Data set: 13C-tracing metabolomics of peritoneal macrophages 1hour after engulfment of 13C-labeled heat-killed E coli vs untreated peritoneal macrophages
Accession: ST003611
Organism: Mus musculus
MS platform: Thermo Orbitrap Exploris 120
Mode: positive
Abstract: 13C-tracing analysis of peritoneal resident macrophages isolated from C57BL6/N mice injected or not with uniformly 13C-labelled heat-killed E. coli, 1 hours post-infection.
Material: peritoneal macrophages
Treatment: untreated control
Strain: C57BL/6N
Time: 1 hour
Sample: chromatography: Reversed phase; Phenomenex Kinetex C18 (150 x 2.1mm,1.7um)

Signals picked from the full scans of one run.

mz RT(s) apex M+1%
132.077 38 3.4e6 4
249.156 38 1.6e6 10
116.071 38 4.8e6 6
160.133 38 1.2e7 8
348.070 38 1.1e7 10
230.096 38 3.0e6 -
370.052 38 2.1e6 -
204.123 39 3.6e7 10
308.091 39 2.5e7 11
132.102 39 7.1e6 -
330.073 39 5.0e6 12
246.091 39 3.0e6 9
248.149 39 2.6e6 11
218.139 39 2.1e6 -
98.984 39 1.7e7 -
260.106 39 2.7e6 12
118.086 40 4.2e6 -
118.086 41 3.5e6 -
315.080 41 1.2e7 11
98.984 41 1.1e7 -
346.009 42 1.5e6 -
293.098 43 2.3e7 11
90.526 43 2.3e6 -
90.526 45 3.2e6 -
98.512 45 2.1e6 -
98.512 47 2.1e6 -
308.091 47 2.2e6 11
90.526 48 3.0e6 -
98.512 50 2.1e6 -
90.526 51 3.1e6 -
172.977 51 1.5e6 -
98.512 52 2.4e6 -
99.512 53 1.6e6 -
90.526 55 3.2e6 -
99.512 56 1.5e6 -
99.512 56 1.6e6 -
98.512 57 2.4e6 -
90.526 59 3.2e6 -
98.512 61 2.4e6 -
98.512 62 2.5e6 -
